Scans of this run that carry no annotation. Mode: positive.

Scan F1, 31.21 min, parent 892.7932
319.1561 / 6%
507.4657 / 7%
549.9512 / 4%
593.3546 / 6%
601.1421 / 2%
619.6869 / 13%
620.5431 / 19%
621.8793 / 3%
636.8762 / 4%
637.4579 / 4%
653.0750 / 4%
713.5284 / 8%
725.8386 / 4%
727.6418 / 7%
733.1978 / 4%
741.0558 / 9%
756.9676 / 16%
773.3973 / 4%
833.3622 / 100%
834.3903 / 5%
874.4854 / 5%
875.4524 / 14%

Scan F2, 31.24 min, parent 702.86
226.8067 / 8%
259.1051 / 4%
362.8194 / 4%
368.1399 / 4%
398.0569 / 4%
430.7673 / 66%
433.1702 / 4%
454.2225 / 4%
471.3716 / 5%
498.7918 / 15%
522.2894 / 4%
531.6646 / 4%
566.6481 / 100%
615.4028 / 5%
620.4497 / 8%
625.3524 / 8%
634.6590 / 48%
643.4758 / 4%
658.4725 / 4%
659.3722 / 7%
665.4077 / 4%
666.7292 / 4%

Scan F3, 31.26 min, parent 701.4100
363.4250 / 43%
366.0117 / 20%
405.4932 / 24%
428.7790 / 21%
430.1987 / 24%
433.4965 / 51%
496.7348 / 29%
501.1118 / 20%
532.3206 / 40%
556.5347 / 26%
564.8427 / 94%
572.7327 / 37%
599.5275 / 52%
624.2776 / 36%
632.7827 / 27%
634.2792 / 17%
641.4097 / 21%
643.2515 / 40%
644.4707 / 23%
663.0933 / 18%
669.4121 / 65%
683.7861 / 100%

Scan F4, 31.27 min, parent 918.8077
281.3165 / 35%
299.3357 / 20%
322.1210 / 23%
373.3719 / 16%
576.1725 / 18%
593.8159 / 30%
602.5429 / 20%
633.3146 / 60%
634.6198 / 18%
635.7175 / 38%
668.5173 / 32%
714.6401 / 51%
781.4478 / 22%
782.3960 / 46%
795.9529 / 25%
837.2833 / 36%
850.8897 / 67%
858.4584 / 100%
871.7258 / 63%
874.4315 / 49%
875.6877 / 94%
900.0975 / 95%

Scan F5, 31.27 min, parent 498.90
157.1827 / 3%
175.0561 / 3%
226.9356 / 24%
295.0279 / 2%
300.2292 / 3%
303.2526 / 2%
315.0947 / 2%
331.2164 / 3%
362.7028 / 55%
373.4097 / 3%
381.8929 / 4%
382.8232 / 8%
416.4515 / 3%
417.3897 / 4%
427.4851 / 3%
430.7356 / 100%
439.2227 / 3%
440.6977 / 7%
457.4312 / 8%
462.2975 / 3%
480.3016 / 11%
481.2595 / 12%

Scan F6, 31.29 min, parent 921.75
293.1513 / 15%
490.5063 / 19%
619.4514 / 18%
621.7022 / 14%
639.0634 / 28%
639.7200 / 53%
711.3483 / 21%
738.9634 / 20%
785.1999 / 15%
801.6656 / 14%
805.6304 / 19%
860.8461 / 24%
861.3807 / 100%
863.4956 / 26%
891.8437 / 31%
902.5059 / 15%

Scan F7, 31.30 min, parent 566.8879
289.2737 / 2%
301.1584 / 2%
356.2226 / 2%
362.9312 / 4%
400.2534 / 4%
405.2760 / 3%
408.3185 / 2%
413.3072 / 2%
422.9502 / 2%
430.8055 / 100%
440.7485 / 2%
454.2577 / 2%
467.9840 / 4%
484.3535 / 9%
485.4837 / 8%
498.7200 / 16%
507.3195 / 3%
508.8838 / 2%
516.5016 / 2%
521.3806 / 2%
548.4321 / 12%
549.2218 / 4%

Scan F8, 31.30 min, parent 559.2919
259.2523 / 25%
311.2487 / 26%
316.8250 / 32%
387.3408 / 36%
411.0963 / 26%
423.2458 / 91%
432.2006 / 31%
439.5300 / 46%
441.1087 / 78%
442.9717 / 39%
459.3069 / 39%
485.2255 / 22%
486.1161 / 21%
490.9054 / 100%
496.5873 / 29%
500.0132 / 29%
502.5158 / 27%
514.3537 / 35%
515.1536 / 26%
531.3376 / 45%
541.3937 / 43%
542.1453 / 48%

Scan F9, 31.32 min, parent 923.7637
319.1624 / 25%
321.2337 / 5%
555.4375 / 5%
571.5536 / 2%
601.5635 / 6%
605.7755 / 6%
626.7346 / 3%
627.5652 / 8%
628.7368 / 3%
639.4995 / 69%
640.3372 / 20%
641.5233 / 100%
642.3190 / 4%
653.3422 / 9%
667.7955 / 9%
728.8462 / 3%
766.6670 / 3%
787.6749 / 4%
788.3335 / 2%
864.3055 / 7%
868.3125 / 4%
877.6253 / 3%

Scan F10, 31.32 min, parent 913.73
477.3069 / 13%
482.9945 / 18%
495.3032 / 15%
599.5586 / 39%
613.4514 / 79%
614.0823 / 43%
614.5914 / 100%
615.3148 / 66%
616.3824 / 84%
616.9216 / 31%
629.5191 / 67%
655.4652 / 81%
656.4034 / 55%
657.3565 / 31%
752.6487 / 15%
776.5159 / 13%
777.5366 / 18%
784.7129 / 26%
785.5200 / 17%
845.3823 / 19%
853.6039 / 32%
894.8856 / 31%

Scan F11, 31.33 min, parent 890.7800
604.3328 / 81%
609.1830 / 100%
633.7775 / 21%
635.1189 / 27%
654.3846 / 55%
664.3785 / 22%
702.2744 / 18%
722.5007 / 58%
754.0000 / 6%
767.1705 / 23%
806.2767 / 15%
813.3341 / 56%
821.9779 / 48%
832.1530 / 36%
843.6385 / 40%
849.8258 / 26%
872.8857 / 15%

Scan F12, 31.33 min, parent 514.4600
167.8296 / 5%
212.9229 / 5%
232.0748 / 4%
233.2068 / 100%
240.9752 / 6%
243.1502 / 4%
266.2369 / 5%
311.9869 / 4%
325.2776 / 3%
347.3101 / 5%
378.8725 / 23%
389.4182 / 4%
394.1186 / 3%
419.2734 / 15%
432.3193 / 17%
433.1187 / 10%
436.2722 / 11%
436.9494 / 4%
440.4925 / 5%
446.6649 / 11%
459.0452 / 10%
496.2241 / 20%

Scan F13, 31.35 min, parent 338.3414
111.0466 / 4%
125.0383 / 3%
135.1097 / 4%
149.0514 / 11%
167.0925 / 4%
170.0871 / 5%
177.1775 / 6%
184.0212 / 8%
198.2304 / 6%
212.2688 / 6%
219.2231 / 4%
226.1325 / 4%
240.1342 / 5%
247.1013 / 7%
250.9912 / 4%
254.1878 / 11%
268.2391 / 11%
295.1453 / 5%
296.3205 / 3%
303.2824 / 80%
320.2133 / 5%
321.2711 / 100%

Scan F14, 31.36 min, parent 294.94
135.0351 / 2%
158.9149 / 11%
217.1772 / 1%
226.8282 / 100%
235.1486 / 1%
254.1244 / 3%
263.1515 / 1%
276.2685 / 2%
279.2685 / 1%

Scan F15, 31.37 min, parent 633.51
313.3885 / 23%
321.2276 / 100%
325.2899 / 9%
353.4069 / 16%
374.0951 / 9%
377.4347 / 79%
379.9581 / 9%
396.1750 / 10%
417.9500 / 18%
430.6574 / 13%
456.2096 / 17%
457.0569 / 15%
475.4792 / 11%
496.8755 / 40%
507.5622 / 24%
513.3705 / 39%
556.4067 / 12%
564.9310 / 9%
565.8388 / 17%
573.2774 / 41%
615.6076 / 22%
616.4502 / 9%

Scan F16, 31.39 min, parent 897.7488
319.1545 / 11%
321.2951 / 12%
322.3518 / 2%
359.6970 / 1%
577.7303 / 2%
599.4598 / 3%
613.6266 / 19%
614.5101 / 2%
615.4412 / 40%
616.5409 / 2%
626.9623 / 2%
629.6984 / 2%
639.4538 / 4%
640.5184 / 3%
641.4948 / 100%
642.6313 / 5%
694.8245 / 1%
762.6860 / 5%
767.4890 / 1%
782.3585 / 2%
829.7527 / 1%
880.2299 / 2%

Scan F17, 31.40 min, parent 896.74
280.2730 / 4%
319.3276 / 53%
395.7310 / 2%
583.3548 / 3%
596.7299 / 3%
613.5155 / 73%
639.4129 / 100%
676.9283 / 3%
738.3961 / 3%
760.7144 / 4%
770.3420 / 2%
816.6876 / 2%
836.3906 / 4%
878.4075 / 3%

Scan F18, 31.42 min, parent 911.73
319.2211 / 7%
558.2459 / 7%
588.6588 / 7%
596.7273 / 8%
603.7548 / 9%
613.5203 / 38%
614.4239 / 100%
615.5407 / 17%
626.3907 / 11%
627.5741 / 23%
628.4970 / 8%
631.6704 / 6%
638.9915 / 7%
642.4985 / 4%
653.3483 / 19%
653.9131 / 6%
654.5150 / 86%
655.5598 / 29%
745.6874 / 5%
775.7988 / 6%
793.6704 / 7%
813.9356 / 7%

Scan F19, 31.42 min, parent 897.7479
319.3542 / 8%
320.1217 / 6%
321.3007 / 31%
600.4294 / 8%
602.4410 / 6%
613.5435 / 16%
614.5670 / 26%
615.5403 / 20%
616.5398 / 23%
617.5215 / 11%
640.3530 / 8%
641.1352 / 28%
641.6494 / 22%
642.5941 / 100%
643.6081 / 8%
655.8820 / 6%
762.7308 / 6%
763.5595 / 8%
839.0730 / 6%
841.4476 / 13%
853.4764 / 10%
862.9296 / 11%

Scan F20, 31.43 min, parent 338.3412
110.9752 / 5%
121.0296 / 4%
135.0100 / 8%
149.1462 / 6%
150.1542 / 5%
163.2011 / 7%
170.0143 / 6%
184.1608 / 4%
191.1145 / 5%
198.2375 / 4%
212.1972 / 4%
233.1617 / 5%
254.1587 / 5%
255.1752 / 7%
256.2379 / 38%
268.2131 / 6%
269.3219 / 5%
282.3148 / 5%
303.2190 / 66%
304.2493 / 62%
321.3069 / 88%
322.2596 / 100%

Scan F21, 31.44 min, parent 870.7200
319.2123 / 70%
429.4591 / 4%
430.3510 / 4%
573.4808 / 2%
578.7449 / 2%
588.5604 / 3%
612.8201 / 4%
613.4991 / 100%
614.3601 / 8%
650.6740 / 4%
656.5378 / 7%
734.2340 / 4%
734.8600 / 2%
750.8371 / 4%
786.3189 / 4%
788.4491 / 4%
801.8345 / 5%
802.6573 / 2%
810.3124 / 7%
823.9234 / 4%
833.9099 / 3%
852.6207 / 2%

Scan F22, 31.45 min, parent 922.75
319.0320 / 19%
532.7358 / 3%
589.9272 / 2%
613.5508 / 3%
618.2640 / 2%
625.6141 / 5%
639.4489 / 100%
640.3278 / 5%
641.7146 / 2%
650.4730 / 3%
685.0878 / 2%
718.7302 / 2%
764.9800 / 2%
786.1057 / 1%
786.7496 / 2%
793.4615 / 3%
802.6714 / 6%
854.4031 / 11%
861.6094 / 6%
862.5863 / 3%
875.9462 / 1%
904.5107 / 2%

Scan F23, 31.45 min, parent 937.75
567.4462 / 10%
639.3392 / 29%
640.5661 / 100%
653.5482 / 18%
654.4599 / 35%
655.3262 / 8%
746.4011 / 7%
797.2838 / 6%
869.5698 / 9%
877.4935 / 25%
891.8436 / 5%

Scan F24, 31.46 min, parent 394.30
164.9679 / 9%
225.9459 / 6%
226.9032 / 13%
258.8859 / 15%
262.9771 / 14%
268.2432 / 7%
271.3172 / 11%
278.8058 / 28%
281.2717 / 100%
282.2727 / 41%
289.1235 / 6%
295.2189 / 8%
323.3284 / 11%
337.3686 / 7%
340.2451 / 10%
348.0049 / 9%
349.1154 / 13%
350.2105 / 7%
351.2947 / 11%
366.9812 / 8%
376.1745 / 63%
377.0737 / 10%

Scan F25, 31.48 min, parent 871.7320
321.3473 / 37%
401.3161 / 3%
467.1813 / 3%
516.1945 / 2%
573.6365 / 6%
597.3564 / 1%
613.3798 / 3%
614.4762 / 11%
615.4558 / 100%
616.6235 / 8%
618.0809 / 3%
635.9320 / 4%
668.7016 / 7%
702.6300 / 1%
735.4257 / 4%
736.0381 / 12%
804.5836 / 9%
809.8626 / 2%
818.3716 / 2%
826.1229 / 2%
836.2469 / 2%
857.5140 / 3%

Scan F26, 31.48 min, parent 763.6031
355.2632 / 11%
393.3531 / 33%
438.2358 / 18%
555.3914 / 9%
564.2250 / 9%
576.4403 / 20%
596.7018 / 15%
604.4713 / 24%
624.7239 / 9%
626.2285 / 29%
637.1367 / 8%
643.3203 / 10%
656.5682 / 10%
657.0941 / 9%
689.3289 / 8%
694.9406 / 21%
699.7784 / 8%
703.4427 / 100%
706.4695 / 11%
717.0634 / 15%
721.5893 / 14%
748.4940 / 22%

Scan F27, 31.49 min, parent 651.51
316.2944 / 5%
318.3093 / 6%
339.2152 / 35%
395.2859 / 14%
420.1784 / 5%
423.2090 / 5%
431.3891 / 5%
439.3361 / 11%
446.8129 / 11%
474.0840 / 8%
507.3772 / 6%
508.2860 / 6%
514.7592 / 100%
515.7522 / 5%
525.0010 / 8%
566.7234 / 9%
571.2609 / 5%
582.5942 / 23%
583.4788 / 17%
591.3705 / 31%
605.5871 / 7%
633.4666 / 4%

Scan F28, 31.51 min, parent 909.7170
319.3539 / 8%
333.2566 / 6%
551.2604 / 5%
603.6425 / 5%
612.5347 / 6%
613.4600 / 100%
614.4767 / 8%
625.4233 / 10%
627.6097 / 8%
632.2880 / 4%
639.2078 / 3%
653.1390 / 18%
653.7215 / 45%
654.4071 / 5%
655.7841 / 3%
659.2847 / 3%
737.7540 / 4%
772.6247 / 3%
812.3257 / 8%
825.5527 / 3%
850.4815 / 4%
893.1663 / 3%

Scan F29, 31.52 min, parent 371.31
111.0392 / 16%
128.9233 / 60%
146.9760 / 75%
223.2829 / 4%
240.8811 / 51%
243.0295 / 5%
253.0664 / 3%
254.8995 / 15%
258.9507 / 100%
289.0489 / 4%
301.0942 / 3%
311.0735 / 6%
314.0055 / 6%
322.0881 / 3%
328.0808 / 5%
329.1601 / 14%
329.8482 / 4%
330.4073 / 6%
352.2446 / 2%
353.2314 / 18%
354.0399 / 5%
355.1989 / 16%

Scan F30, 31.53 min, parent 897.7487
319.1930 / 28%
613.4966 / 18%
614.6375 / 57%
639.5950 / 75%
640.4973 / 100%

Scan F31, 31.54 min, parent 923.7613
319.1896 / 17%
494.9652 / 5%
547.0670 / 4%
615.2676 / 6%
625.6199 / 4%
627.4638 / 8%
628.6996 / 6%
629.6824 / 6%
639.5010 / 16%
640.5892 / 47%
641.4578 / 44%
642.4905 / 100%
668.5668 / 5%
782.3374 / 7%
788.9860 / 8%
805.7204 / 6%
807.9146 / 6%
843.8632 / 3%
867.6495 / 4%
878.6361 / 6%
897.5737 / 4%
906.7562 / 3%

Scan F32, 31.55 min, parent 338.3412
108.9787 / 4%
110.9920 / 5%
135.1433 / 5%
136.0902 / 6%
142.1460 / 6%
150.0632 / 6%
164.1086 / 4%
199.2467 / 5%
210.2328 / 6%
220.1972 / 5%
227.2147 / 7%
228.1165 / 4%
234.1706 / 5%
241.2736 / 4%
255.0377 / 8%
256.3114 / 9%
257.2452 / 14%
303.3466 / 6%
304.3449 / 71%
305.3132 / 43%
322.2828 / 100%
323.2451 / 64%

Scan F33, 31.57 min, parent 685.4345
257.1274 / 10%
268.9221 / 15%
286.2040 / 10%
320.9216 / 10%
332.3676 / 28%
333.0703 / 25%
449.0913 / 16%
476.3226 / 22%
481.6611 / 11%
537.4438 / 11%
549.6904 / 17%
550.8299 / 72%
559.8381 / 17%
589.0688 / 19%
602.4294 / 22%
604.6141 / 11%
617.8423 / 56%
655.8465 / 25%
659.0754 / 11%
667.7916 / 100%
668.4473 / 25%
669.5854 / 11%

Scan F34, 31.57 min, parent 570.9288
316.9546 / 49%
317.9265 / 21%
318.8798 / 100%
359.9376 / 5%
404.2860 / 2%
405.1586 / 3%
406.2265 / 2%
411.0730 / 3%
412.0969 / 5%
436.6742 / 2%
461.0076 / 2%
463.3534 / 4%
488.6509 / 3%
490.1952 / 8%
499.3268 / 2%
504.8972 / 9%
506.3009 / 2%
515.4879 / 2%
520.6810 / 3%
529.2444 / 3%
544.1226 / 3%
555.2688 / 6%

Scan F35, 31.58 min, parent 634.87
193.9119 / 9%
322.1799 / 16%
362.9812 / 21%
377.2050 / 10%
378.3216 / 14%
379.3922 / 6%
379.9795 / 8%
385.1707 / 6%
430.8431 / 60%
435.4621 / 10%
497.2999 / 6%
498.4390 / 63%
499.0157 / 100%
508.8201 / 12%
517.0282 / 23%
531.3647 / 5%
566.7387 / 93%
574.5983 / 7%
575.4142 / 27%
590.9093 / 15%
592.3980 / 5%
616.5078 / 24%

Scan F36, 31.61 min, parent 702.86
312.0159 / 3%
362.8293 / 4%
370.7341 / 4%
393.2972 / 5%
400.4389 / 5%
414.3913 / 4%
430.8388 / 60%
446.5292 / 6%
498.7295 / 12%
535.4442 / 6%
536.0347 / 4%
543.0111 / 7%
566.7441 / 100%
569.6836 / 4%
577.3013 / 5%
583.4381 / 3%
590.3294 / 3%
625.5054 / 6%
634.5975 / 59%
642.7095 / 11%
643.5082 / 7%
685.2685 / 5%

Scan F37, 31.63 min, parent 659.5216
290.9676 / 24%
292.1853 / 19%
303.2925 / 21%
319.0914 / 53%
321.2552 / 100%
352.9860 / 17%
376.2706 / 22%
377.3081 / 18%
490.6848 / 38%
522.4439 / 21%
540.4205 / 19%
541.2582 / 33%
555.3922 / 19%
558.6481 / 20%
591.8275 / 41%
599.1077 / 29%
599.6281 / 32%
601.3173 / 29%
623.3830 / 18%
631.3734 / 18%
640.5004 / 31%
641.1522 / 41%

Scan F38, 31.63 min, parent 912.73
319.1660 / 9%
335.2943 / 4%
612.8916 / 3%
613.5446 / 57%
614.7163 / 15%
615.6237 / 60%
627.6286 / 7%
629.4469 / 10%
639.7808 / 4%
640.3059 / 3%
641.5178 / 13%
653.5574 / 4%
654.4791 / 5%
655.5637 / 100%
666.3640 / 3%
708.7405 / 7%
783.7736 / 4%
786.3157 / 3%
843.9919 / 8%
856.1174 / 3%
866.2416 / 3%
878.7094 / 4%

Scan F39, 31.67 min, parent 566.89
211.0576 / 3%
362.7670 / 6%
372.6793 / 2%
378.4662 / 4%
389.2686 / 3%
393.2444 / 2%
400.4059 / 6%
403.2804 / 3%
430.8602 / 100%
467.4244 / 2%
481.7934 / 3%
482.4793 / 3%
484.4587 / 11%
485.5110 / 4%
498.5976 / 10%
499.4584 / 6%
505.4662 / 4%
508.1411 / 3%
524.5886 / 3%
531.5826 / 3%
548.5400 / 5%
549.1961 / 11%

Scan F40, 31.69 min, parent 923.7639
318.9045 / 8%
347.2542 / 2%
354.7573 / 2%
576.0786 / 2%
584.6550 / 2%
605.2840 / 2%
613.5700 / 5%
625.6678 / 3%
627.4581 / 8%
639.3858 / 42%
640.1298 / 11%
641.4091 / 100%
642.5479 / 7%
667.5319 / 2%
668.2762 / 3%
719.6373 / 2%
814.4906 / 3%
856.7029 / 3%
867.9010 / 6%
877.8484 / 6%
888.4467 / 2%
905.8667 / 2%

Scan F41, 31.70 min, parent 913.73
336.4120 / 8%
431.8666 / 12%
523.1413 / 13%
557.8923 / 9%
564.1382 / 12%
613.4702 / 29%
614.5264 / 72%
615.4567 / 52%
616.6081 / 66%
629.5668 / 9%
630.4201 / 23%
642.3835 / 9%
655.3454 / 39%
656.4440 / 100%
657.6268 / 28%
703.5500 / 12%
708.5681 / 29%
758.7573 / 7%
776.6031 / 11%
777.3378 / 18%
852.8622 / 9%
875.3348 / 10%

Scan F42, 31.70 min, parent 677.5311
305.1840 / 20%
337.2070 / 42%
339.1977 / 100%
377.3949 / 14%
394.9187 / 30%
421.2411 / 16%
489.8482 / 24%
509.2843 / 27%
520.4253 / 22%
537.4584 / 26%
547.5505 / 17%
556.7409 / 24%
557.7308 / 14%
564.0188 / 22%
609.6815 / 52%
617.3615 / 13%
619.5679 / 16%
620.4354 / 33%
640.8364 / 17%
649.2333 / 15%
659.4399 / 17%
660.9265 / 14%

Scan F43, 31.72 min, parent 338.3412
121.0008 / 4%
123.0637 / 4%
125.0305 / 4%
134.9479 / 7%
149.1128 / 8%
150.8888 / 4%
163.0731 / 5%
169.9815 / 4%
183.9421 / 4%
191.1560 / 4%
198.2368 / 5%
212.2094 / 5%
226.1934 / 11%
233.1472 / 4%
240.1619 / 4%
254.3217 / 5%
256.2213 / 100%
268.2711 / 8%
282.2992 / 7%
296.2940 / 5%
303.2186 / 86%
321.2469 / 93%

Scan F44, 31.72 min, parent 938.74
319.3249 / 6%
333.1252 / 18%
335.2776 / 8%
514.5740 / 6%
613.5587 / 4%
639.5746 / 80%
640.4671 / 30%
641.5646 / 100%
653.4695 / 25%
653.9938 / 8%
655.4952 / 57%
657.4949 / 6%
666.6011 / 3%
718.3964 / 5%
734.4229 / 8%
771.4833 / 5%
823.3416 / 3%
855.5893 / 4%
870.5955 / 9%
878.4087 / 13%
891.7322 / 12%
904.0303 / 11%

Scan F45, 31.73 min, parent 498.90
226.9132 / 4%
244.1375 / 2%
295.1462 / 5%
362.8212 / 33%
365.0877 / 4%
371.0519 / 3%
375.6840 / 3%
378.0928 / 2%
380.9649 / 2%
397.0066 / 2%
401.4473 / 4%
412.8077 / 5%
430.8657 / 100%
438.2248 / 2%
439.3682 / 2%
454.1457 / 2%
456.3356 / 3%
458.2391 / 2%
470.1821 / 2%
471.4243 / 2%
480.3859 / 5%
483.4699 / 3%

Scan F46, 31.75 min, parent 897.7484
319.2892 / 11%
320.2544 / 4%
321.2003 / 23%
322.1015 / 2%
361.2494 / 1%
529.3088 / 2%
577.7253 / 2%
578.5792 / 1%
599.4435 / 8%
600.7568 / 2%
613.4060 / 26%
614.6299 / 4%
615.4222 / 39%
616.5712 / 4%
633.5825 / 1%
640.3843 / 6%
641.5042 / 100%
642.5472 / 9%
761.8450 / 3%
762.5377 / 4%
833.7281 / 1%
890.4988 / 1%

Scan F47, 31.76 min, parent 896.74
319.1818 / 48%
577.7537 / 3%
613.4462 / 67%
614.0192 / 2%
639.4854 / 100%
760.7667 / 4%
778.5470 / 3%
828.6412 / 3%
860.9106 / 2%
877.9120 / 3%

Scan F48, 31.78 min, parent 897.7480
319.1437 / 11%
320.2887 / 8%
321.1838 / 18%
322.3647 / 7%
578.5229 / 5%
580.3767 / 3%
599.4927 / 7%
600.2389 / 2%
603.8524 / 4%
613.0589 / 3%
613.6279 / 5%
614.3987 / 24%
615.4243 / 29%
616.4407 / 37%
620.8010 / 3%
641.5527 / 52%
642.4487 / 100%
762.5236 / 8%
763.8975 / 4%
783.6459 / 4%
855.4283 / 4%
867.5804 / 3%

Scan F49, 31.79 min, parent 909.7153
319.2982 / 6%
502.4825 / 4%
580.4753 / 5%
597.1203 / 6%
613.3734 / 53%
614.4593 / 100%
615.3980 / 22%
619.5168 / 4%
625.7016 / 13%
626.5639 / 5%
628.3486 / 9%
628.8665 / 8%
629.6643 / 6%
653.3034 / 27%
654.4373 / 70%
655.5699 / 22%
657.4035 / 25%
669.2317 / 7%
810.4937 / 6%
843.2648 / 5%
850.8310 / 4%
893.2347 / 5%

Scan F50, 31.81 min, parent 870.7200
319.2216 / 42%
407.1808 / 3%
587.3327 / 5%
612.6779 / 5%
613.4486 / 100%
614.3773 / 10%
615.3496 / 7%
718.5391 / 5%
734.5245 / 9%
755.4800 / 4%
793.0938 / 2%
801.8280 / 7%
802.4785 / 2%
810.3160 / 3%
823.7883 / 2%
834.5058 / 3%
846.9963 / 3%

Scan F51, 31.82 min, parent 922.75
319.2051 / 19%
331.2731 / 2%
378.8445 / 2%
461.3143 / 2%
553.5963 / 2%
625.5523 / 5%
627.4244 / 4%
639.3824 / 100%
640.4614 / 3%
641.2607 / 11%
650.4915 / 2%
718.2210 / 3%
754.1315 / 2%
770.4193 / 4%
777.3462 / 3%
786.5738 / 4%
804.1005 / 2%
832.5743 / 2%
838.7162 / 2%
861.8239 / 3%
862.5917 / 14%
864.1627 / 3%

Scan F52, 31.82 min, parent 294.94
90.9901 / 3%
135.1058 / 2%
176.9879 / 1%
188.0353 / 1%
196.1187 / 1%
212.1324 / 2%
226.8766 / 100%
235.1950 / 1%
236.1166 / 1%
254.2322 / 5%
267.2574 / 2%
277.1115 / 7%
277.9404 / 1%
280.1708 / 1%

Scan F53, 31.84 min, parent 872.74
319.2986 / 2%
321.2491 / 27%
551.2961 / 5%
573.6186 / 6%
613.5596 / 2%
614.5851 / 10%
615.5092 / 100%
616.3737 / 3%
618.1353 / 3%
638.3970 / 2%
674.7505 / 2%
702.2403 / 3%
704.9912 / 3%
718.8093 / 2%
720.9302 / 3%
731.3958 / 5%
735.2124 / 5%
737.0302 / 2%
804.5901 / 2%
853.4498 / 2%

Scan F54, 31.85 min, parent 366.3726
283.7831 / 1%
284.3127 / 100%
285.2697 / 24%

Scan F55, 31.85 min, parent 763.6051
393.2665 / 49%
437.3683 / 10%
449.3969 / 16%
453.4727 / 12%
464.3249 / 24%
505.4801 / 24%
507.4489 / 13%
532.6980 / 11%
559.5493 / 14%
591.5551 / 10%
600.1313 / 21%
626.5616 / 40%
627.1067 / 21%
643.4141 / 34%
654.7637 / 32%
659.1234 / 20%
694.6746 / 33%
695.4165 / 11%
703.4093 / 100%
717.4236 / 18%
720.3734 / 23%
747.5809 / 11%

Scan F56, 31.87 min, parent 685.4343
314.1776 / 18%
383.1019 / 24%
389.3865 / 21%
393.2299 / 49%
449.3079 / 17%
476.9222 / 17%
521.4790 / 29%
548.8860 / 39%
565.5729 / 21%
592.5667 / 59%
602.5577 / 60%
616.6104 / 100%
617.6149 / 27%
625.7352 / 27%
626.8146 / 30%
628.1467 / 32%
631.5908 / 29%
637.3683 / 18%
654.5621 / 19%
657.5876 / 17%
666.5499 / 98%
667.5930 / 37%

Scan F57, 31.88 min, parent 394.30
134.0842 / 8%
170.1805 / 1%
203.1572 / 1%
227.0764 / 1%
239.1146 / 1%
252.3105 / 1%
277.0364 / 2%
278.8590 / 1%
281.1446 / 11%
282.2549 / 11%
295.2847 / 1%
300.1577 / 1%
309.3370 / 1%
310.3550 / 1%
322.2318 / 3%
323.1559 / 6%
325.8101 / 1%
336.1857 / 1%
365.3099 / 2%
376.2754 / 4%
377.0797 / 1%
394.3013 / 100%

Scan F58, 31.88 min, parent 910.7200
318.9228 / 1%
326.9051 / 1%
341.0216 / 1%
359.1637 / 1%
429.8091 / 1%
599.3331 / 1%
605.6810 / 1%
611.5644 / 1%
613.4617 / 39%
614.5237 / 4%
624.8203 / 1%
625.7403 / 2%
627.4130 / 8%
628.4524 / 1%
652.3170 / 2%
653.5563 / 19%
654.5837 / 4%
670.7490 / 1%
843.3268 / 1%
850.3711 / 2%
851.1517 / 1%
910.7091 / 100%

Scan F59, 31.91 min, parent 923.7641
319.3247 / 80%
320.3000 / 10%
321.1568 / 30%
322.3233 / 6%
514.8227 / 6%
613.6691 / 6%
615.5412 / 12%
628.5985 / 7%
639.5502 / 62%
640.4862 / 53%
641.4316 / 77%
642.5135 / 100%
654.3466 / 9%
667.7415 / 13%
668.7636 / 8%
788.7269 / 9%
805.5312 / 6%
840.9902 / 7%
856.6256 / 9%
857.6149 / 6%
867.6378 / 9%
918.4962 / 6%

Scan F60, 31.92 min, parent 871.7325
321.1523 / 16%
322.0297 / 4%
388.7139 / 3%
552.2819 / 22%
608.1937 / 5%
615.6802 / 55%
616.5298 / 100%
657.3640 / 7%
667.4042 / 11%
731.1979 / 7%
736.9185 / 4%
747.2755 / 3%
749.1321 / 4%
753.5724 / 22%
755.4039 / 12%
757.2363 / 11%
765.3040 / 18%
789.4684 / 3%
808.7243 / 12%
813.6432 / 25%
815.3908 / 13%
839.0759 / 6%

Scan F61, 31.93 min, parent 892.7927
340.1171 / 51%
342.0607 / 100%
384.2411 / 45%
415.4052 / 95%
565.5749 / 41%
635.4523 / 37%
643.2574 / 52%
653.6223 / 39%
756.7389 / 97%
802.0047 / 64%
828.7963 / 72%
832.6483 / 84%
838.9739 / 82%
850.0186 / 74%
857.7497 / 81%
874.4198 / 71%

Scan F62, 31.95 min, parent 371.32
110.9196 / 8%
128.9174 / 43%
146.9201 / 66%
201.0010 / 3%
234.9686 / 3%
240.8063 / 29%
259.0269 / 100%
272.3214 / 4%
283.1837 / 6%
288.1942 / 5%
290.1071 / 3%
298.2841 / 6%
313.0294 / 4%
315.2348 / 4%
325.7430 / 5%
328.2101 / 3%
329.3694 / 7%
350.9392 / 3%
352.3715 / 5%
353.1743 / 19%
354.0865 / 11%
354.9586 / 10%

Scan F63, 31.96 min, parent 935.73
544.2860 / 22%
619.1725 / 7%
631.5060 / 12%
635.8783 / 11%
638.5631 / 41%
651.3376 / 9%
711.6752 / 7%
730.9240 / 8%
751.5149 / 11%
815.4503 / 13%
847.0986 / 8%
875.5497 / 100%
891.7241 / 14%

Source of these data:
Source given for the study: sea water
Instrument: TSQ Vantage (Thermo Scientific)
This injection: setting: coastal bay, surface water; material: surface seawater; method: reverse phase LC, TSQ Vantage SRM, ESI
Dataset: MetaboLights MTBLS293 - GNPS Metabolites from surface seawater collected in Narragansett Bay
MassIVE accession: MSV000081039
